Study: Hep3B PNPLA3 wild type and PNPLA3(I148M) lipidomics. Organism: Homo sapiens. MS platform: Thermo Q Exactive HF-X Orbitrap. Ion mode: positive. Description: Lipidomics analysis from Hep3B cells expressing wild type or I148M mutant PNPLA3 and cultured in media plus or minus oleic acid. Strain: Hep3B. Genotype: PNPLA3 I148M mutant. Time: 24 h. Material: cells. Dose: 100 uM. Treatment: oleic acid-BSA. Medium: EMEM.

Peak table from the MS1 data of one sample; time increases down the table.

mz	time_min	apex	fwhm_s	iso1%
802.677	15.06	9.1e5	16	-
631.566	15.06	6.4e5	9	57
1314.079	15.07	1.1e6	4	88
804.590	15.10	7.9e6	7	59
1337.867	15.10	1.8e6	6	73
1354.894	15.10	8.5e5	7	79
607.470	15.12	1.4e6	5	45
1160.002	15.12	9.1e5	6	90
1201.993	15.12	5.8e5	5	74
1186.018	15.13	6.7e6	5	83
591.496	15.13	4.8e6	6	42
1281.841	15.13	4.4e6	7	73
829.682	15.13	8.9e5	8	59
848.613	15.13	8.6e5	5	55
1150.784	15.13	8.4e5	7	88
369.351	15.13	6.8e5	47	36
824.615	15.15	7.4e6	7	46
586.540	15.15	6.8e6	6	34
551.503	15.15	3.6e6	7	48
1181.064	15.15	2.5e6	6	106
1130.753	15.15	1.4e6	7	60
1090.762	15.15	9.8e5	5	-
747.469	15.15	5.7e5	5	-
1228.008	15.16	1.6e6	6	77
764.640	15.16	6.8e5	11	-
1001.905	15.16	5.4e5	25	-
1125.798	15.18	2.5e6	7	68
679.481	15.18	1.3e6	6	-
671.560	15.18	6.9e5	6	-
1160.804	15.18	6.1e5	5	-
688.587	15.20	4.5e6	6	56
595.529	15.20	3.7e6	7	35
680.481	15.20	2.0e6	16	40
367.321	15.20	1.2e6	10	-
668.617	15.20	1.2e6	58	-
604.601	15.20	9.8e5	6	46
723.510	15.20	8.7e5	15	-
676.588	15.20	8.0e5	6	-
620.521	15.20	6.6e5	7	-
1091.764	15.20	5.5e5	5	-
1254.024	15.21	1.2e6	6	70
527.435	15.21	7.6e5	75	-
1291.861	15.21	6.4e5	5	-
1301.020	15.21	6.0e5	6	75
633.881	15.22	1.5e6	5	-
643.315	15.22	1.4e6	5	-
247.242	15.22	9.9e5	7	-
341.124	15.22	9.1e5	5	-
337.470	15.22	8.2e5	6	-
689.521	15.22	7.9e5	8	-
604.509	15.22	5.8e5	7	-
265.252	15.24	2.7e6	8	15
705.497	15.24	2.3e6	7	39
711.514	15.24	1.2e6	8	63
705.561	15.24	8.0e5	8	-
773.485	15.24	5.1e5	6	-
663.453	15.25	3.7e6	17	50
214.358	15.25	1.0e6	13	-
724.514	15.25	6.6e5	14	-
694.598	15.25	5.4e5	6	70
302.305	15.25	5.2e5	75	-
274.274	15.27	3.0e6	63	-
570.457	15.27	2.0e6	392	39
614.484	15.27	1.9e6	311	41
1280.040	15.27	1.8e6	7	96
512.301	15.27	6.5e5	9	-
703.655	15.27	6.4e5	45	-
756.589	15.27	5.6e5	9	-
798.600	15.29	6.7e6	6	51
972.734	15.29	5.2e6	6	61
646.549	15.29	4.5e6	5	22
361.273	15.29	3.3e6	5	23
803.635	15.29	3.2e6	31	31
1283.112	15.29	2.9e6	5	92
985.882	15.29	2.4e6	131	-
658.510	15.29	1.6e6	293	-
287.237	15.29	1.6e6	5	-
704.557	15.29	1.5e6	8	-
850.631	15.29	9.4e5	14	46
269.226	15.29	8.8e5	6	-
1288.065	15.30	5.0e6	5	94
730.574	15.30	4.6e6	7	41
846.638	15.30	2.6e6	20	59
836.616	15.30	2.0e6	7	-
828.647	15.30	1.8e6	20	52
714.603	15.30	1.8e6	5	-
866.663	15.30	1.6e6	31	53
627.533	15.30	1.4e6	5	-
964.909	15.30	1.0e6	210	-
892.679	15.30	7.1e5	15	70
630.619	15.30	6.3e5	5	-
831.694	15.30	5.9e5	15	48
683.501	15.32	6.7e6	7	54
826.680	15.32	2.1e6	7	53
825.688	15.32	1.7e6	14	-
552.571	15.32	1.2e6	6	48
806.606	15.32	1.2e6	8	-
311.258	15.32	7.2e5	8	-
1312.065	15.32	6.7e5	4	95
773.654	15.33	8.2e6	20	51
808.666	15.33	8.1e5	6	79
352.246	15.33	7.3e5	55	31
463.448	15.33	5.3e5	6	-
777.619	15.34	1.2e6	17	-
632.598	15.34	6.2e5	6	39
693.543	15.38	1.7e6	6	41
775.660	15.38	1.1e6	20	-
740.619	15.38	6.2e5	7	56
1485.951	15.39	7.9e5	8	87
709.518	15.39	7.7e5	6	51
1468.925	15.39	6.3e5	8	85
822.599	15.39	5.2e5	12	-
745.656	15.41	5.7e6	22	43
724.605	15.41	2.3e6	25	29
730.663	15.41	1.0e6	21	-
1005.857	15.42	1.2e6	24	65
749.606	15.42	8.0e5	6	47
744.648	15.42	7.7e5	7	-
669.543	15.46	3.5e6	9	45
664.587	15.47	2.8e6	10	-
780.590	15.49	6.8e6	8	52
1134.787	15.49	2.7e6	6	67
946.719	15.49	1.4e6	6	54
685.517	15.49	1.0e6	10	51
1151.814	15.49	5.7e5	8	84
1156.769	15.49	5.3e5	7	67
642.579	15.50	6.4e6	6	45
1265.846	15.50	2.9e6	6	69
810.599	15.50	1.7e6	17	47
658.554	15.50	7.1e5	6	46
1282.872	15.50	6.1e5	5	76
1287.827	15.50	5.7e5	6	73
620.598	15.52	6.4e6	6	47
602.587	15.52	6.0e6	6	42
664.636	15.52	1.9e6	7	-
1325.867	15.52	7.9e5	7	92
772.620	15.54	2.7e6	25	-
634.613	15.54	1.4e6	6	43
892.654	15.54	6.5e5	6	64
850.627	15.54	5.3e5	6	-
578.587	15.55	3.2e6	6	36
806.607	15.55	9.8e5	8	60
656.595	15.55	8.5e5	6	-
600.570	15.57	6.7e5	7	38
576.571	15.58	3.3e6	6	41
616.564	15.58	3.1e6	6	39
1028.919	15.58	1.0e6	23	52
638.620	15.58	7.6e5	7	39
707.491	15.58	6.7e5	24	-
594.582	15.59	3.4e6	6	41
729.660	15.59	2.6e6	22	-
933.270	15.59	2.2e6	7	88
271.152	15.59	1.1e6	22	-
747.678	15.59	6.7e5	12	43
632.534	15.59	6.0e5	7	31
631.527	15.61	7.5e5	7	-
648.462	15.61	6.7e5	13	-
1148.803	15.64	7.6e5	7	62
773.623	15.64	7.3e5	15	-
874.631	15.66	5.0e6	6	61
822.636	15.66	3.0e6	15	40
713.665	15.66	1.6e6	10	34
647.459	15.66	1.4e6	10	-
730.686	15.66	7.9e5	13	53
1110.786	15.66	6.0e5	5	68
669.629	15.67	5.5e6	11	49
771.638	15.67	1.5e6	5	-
1054.707	15.67	1.4e6	6	62
972.734	15.67	1.1e6	6	61
870.632	15.67	6.9e5	9	-
1134.785	15.67	5.4e5	5	-
262.253	15.67	5.3e5	5	-
386.341	15.67	5.1e5	6	-
848.652	15.69	7.6e6	15	53
1314.201	15.69	4.8e6	5	84
686.656	15.69	4.6e6	11	49
684.569	15.69	3.8e6	6	41
610.591	15.69	2.0e6	5	39
1293.225	15.69	9.4e5	5	49
652.623	15.69	8.9e5	8	54
729.689	15.69	7.7e5	8	-
792.670	15.70	7.2e6	6	56
649.660	15.70	1.9e6	11	-
796.678	15.70	6.3e5	14	-
1263.174	15.70	5.6e5	5	-
814.620	15.72	1.8e6	13	-
1481.272	15.72	1.7e6	5	90
821.651	15.72	8.5e5	16	-
832.662	15.73	6.8e6	7	56
577.575	15.73	1.4e6	5	-
214.358	15.73	1.0e6	7	-
748.621	15.75	7.6e6	17	46
594.581	15.75	3.6e6	6	40
806.938	15.75	2.6e6	6	-
616.563	15.75	1.8e6	6	43
775.641	15.75	1.7e6	21	25
903.653	15.75	1.6e6	10	62
821.531	15.75	1.4e6	5	-
857.721	15.75	9.4e5	11	53
650.663	15.75	9.4e5	11	-
1645.340	15.75	8.5e5	5	-
971.641	15.75	8.0e5	14	67
203.423	15.75	7.3e5	15	-
1647.344	15.75	5.6e5	3	-
770.603	15.75	5.6e5	19	-
852.642	15.76	2.9e6	10	35
820.515	15.76	2.6e6	6	-
1626.362	15.76	1.7e6	7	158
833.159	15.76	1.6e6	4	-
807.929	15.76	1.5e6	5	-
814.759	15.76	1.4e6	13	-
795.674	15.76	1.4e6	11	-
819.694	15.76	1.3e6	10	45
1648.343	15.76	1.2e6	7	75
782.567	15.76	1.2e6	42	-
897.635	15.76	1.1e6	11	61
203.417	15.76	1.1e6	13	-
916.677	15.76	1.1e6	14	74
1242.006	15.76	1.0e6	8	153
446.833	15.76	8.4e5	10	55
1239.497	15.76	5.6e5	4	-
989.692	15.76	5.4e5	6	-
203.668	15.76	5.3e5	14	-
836.170	15.78	1.1e6	10	-
1231.515	15.78	1.0e6	5	49
426.319	15.78	1.0e6	10	63
814.803	15.78	8.1e5	8	-
1232.017	15.78	7.3e5	8	-
483.409	15.78	5.4e5	78	-
774.637	15.79	3.5e6	22	-
813.517	15.79	5.3e5	11	-
813.755	15.81	2.4e6	14	-
246.101	15.81	1.4e6	313	-
796.583	15.81	1.1e6	9	75
214.354	15.81	9.2e5	16	-
1587.277	15.81	7.6e5	9	87
813.246	15.81	6.1e5	9	-
227.070	15.82	1.4e6	211	-
813.826	15.82	6.8e5	12	-
822.598	15.84	3.9e6	7	45
659.596	15.84	3.2e6	8	52
1613.293	15.84	1.9e6	8	108
939.847	15.84	1.4e6	8	66
633.580	15.84	1.3e6	8	44
783.570	15.84	6.0e5	23	-
1444.203	15.84	5.3e5	9	94
1600.222	15.85	6.3e5	5	116
1355.879	15.85	6.0e5	5	-
848.615	15.87	3.9e6	7	50
668.592	15.87	2.4e6	7	52
1122.787	15.88	3.8e6	7	66
647.616	15.88	1.6e6	7	-
652.588	15.88	1.4e6	7	41
1365.899	15.88	1.1e6	6	70
1382.926	15.88	8.5e5	5	87
1139.812	15.88	8.1e5	5	76
642.579	15.90	8.2e6	6	49
628.603	15.90	3.4e6	6	-
664.588	15.90	3.1e6	6	-
669.543	15.90	2.6e6	5	47
664.635	15.90	1.8e6	6	-
658.551	15.90	1.3e6	6	48
690.650	15.90	7.2e5	5	-
339.289	15.90	7.2e5	9	-
647.561	15.90	7.2e5	5	55
1144.770	15.90	6.9e5	6	-
690.603	15.91	3.4e6	6	49
806.648	15.91	3.0e6	5	60
838.630	15.91	2.8e6	21	55
766.655	15.91	2.7e6	5	58
695.558	15.91	2.1e6	5	45
657.543	15.91	1.4e6	6	-
748.584	15.91	1.2e6	7	47
685.517	15.91	9.6e5	5	66
673.577	15.91	6.9e5	6	-
1251.116	15.91	5.5e5	5	-
872.639	15.93	3.7e6	14	53
825.656	15.93	2.3e6	19	-
631.527	15.93	1.6e6	6	53
827.634	15.93	1.5e6	10	-
626.572	15.93	1.4e6	5	37
711.532	15.93	9.6e5	5	62
1178.813	15.93	9.1e5	6	78
327.289	15.93	6.2e5	5	-
716.619	15.96	7.9e6	5	53
721.574	15.96	4.2e6	6	54
417.336	15.96	5.2e5	8	-
824.652	15.97	4.2e6	21	-
864.646	15.97	2.2e6	15	50
737.547	15.97	1.8e6	5	55
819.655	15.97	1.1e6	19	21
709.613	15.97	5.8e5	12	-
809.651	16.02	7.1e6	15	50
839.700	16.02	6.4e6	17	57
876.646	16.02	1.6e6	7	66
628.499	16.03	1.0e6	378	-
813.774	16.03	5.9e5	8	-
812.615	16.05	7.9e5	19	-
850.669	16.06	4.0e6	20	55
666.637	16.08	7.1e5	4	57
615.580	16.11	1.2e6	11	-
869.682	16.11	9.3e5	32	-
790.631	16.12	6.9e6	18	45
892.679	16.12	2.4e6	15	53
1005.856	16.12	1.2e6	33	-
1339.883	16.14	6.0e6	6	82
1356.910	16.14	3.9e6	5	78
846.624	16.14	2.9e6	14	58
1361.864	16.14	2.2e6	5	71
616.603	16.15	7.6e6	6	45
593.598	16.15	4.8e6	12	41
678.651	16.15	2.5e6	5	43
672.569	16.15	9.5e5	5	53
960.735	16.15	6.2e5	6	66
832.664	16.17	1.3e6	5	46
794.606	16.17	7.0e5	6	45
1152.798	16.18	2.4e6	6	59
810.684	16.18	1.6e6	5	60
868.678	16.21	1.8e6	33	-
598.592	16.21	7.8e5	7	52
1184.800	16.21	7.4e5	6	79
638.584	16.21	7.0e5	5	-
716.621	16.21	6.0e5	7	-
721.576	16.21	5.5e5	6	54
1162.818	16.23	4.2e6	5	62
695.558	16.23	1.2e6	5	52
690.603	16.23	1.1e6	5	66
743.638	16.23	7.8e5	12	32
1179.845	16.23	7.6e5	5	72
986.885	16.23	7.0e5	61	-
742.634	16.24	9.9e5	6	-
747.594	16.24	5.5e5	4	-
774.601	16.26	5.0e6	8	-
794.641	16.26	6.6e5	15	51
664.587	16.26	6.5e5	5	-
670.608	16.26	5.9e5	5	-
648.628	16.27	1.4e6	6	47
669.542	16.27	1.1e6	5	53
512.416	16.27	1.0e6	314	-
671.612	16.27	5.4e5	4	-
707.491	16.29	7.4e5	26	-
792.672	16.33	5.0e6	11	68
797.626	16.33	3.7e6	11	48
766.656	16.33	2.9e6	9	50
837.679	16.33	1.7e6	14	41
819.685	16.33	1.7e6	11	54
813.608	16.33	8.6e5	12	-
813.596	16.33	8.4e5	12	44
660.629	16.33	7.3e5	5	52
747.666	16.33	7.0e5	33	-
771.611	16.35	1.8e6	10	60
630.579	16.35	1.6e6	9	39
608.598	16.35	1.5e6	11	53
682.612	16.35	8.1e5	5	-
493.388	16.35	7.2e5	13	36
980.278	16.36	6.5e6	6	99
729.660	16.36	2.7e6	30	-
707.606	16.36	1.9e6	161	-
508.545	16.36	1.1e6	6	34
1007.289	16.36	8.9e5	6	94
857.683	16.36	6.8e5	11	52
730.684	16.36	5.4e5	21	-
1027.913	16.39	1.3e6	33	-
572.577	16.41	6.0e5	6	-
590.587	16.42	1.7e6	11	45
990.745	16.42	1.2e6	8	58
956.875	16.42	7.6e5	7	72
661.517	16.44	4.9e6	6	43
1268.097	16.44	4.8e6	6	89
939.848	16.44	3.9e6	7	64
852.645	16.44	2.5e6	6	58
672.526	16.44	8.5e5	309	-
605.550	16.45	6.9e6	5	42
313.273	16.45	6.4e6	5	19
1263.141	16.45	1.1e6	10	78
1177.830	16.45	1.1e6	6	45
919.880	16.45	7.7e5	6	71
623.561	16.45	6.7e5	10	-
828.703	16.47	4.9e6	12	26
1158.785	16.47	3.8e6	7	78
1289.158	16.47	2.3e6	4	93
1118.792	16.47	2.1e6	4	61
815.636	16.47	1.8e6	10	-
841.715	16.47	1.8e6	11	58
1310.085	16.47	7.2e5	7	78
246.243	16.47	6.2e5	168	-
681.484	16.47	5.4e5	124	46
632.633	16.48	2.2e6	5	54
832.622	16.48	2.1e6	6	59
1000.765	16.48	8.5e5	5	54
214.355	16.48	6.1e5	12	-
512.301	16.48	5.4e5	12	-
1315.173	16.50	3.6e6	5	81
649.577	16.50	2.9e6	5	50
699.603	16.50	2.0e6	143	-
693.614	16.50	1.4e6	6	31
1336.102	16.50	1.1e6	5	69
862.631	16.50	8.8e5	5	58
716.619	16.50	8.7e5	11	-
739.544	16.50	6.1e5	5	-
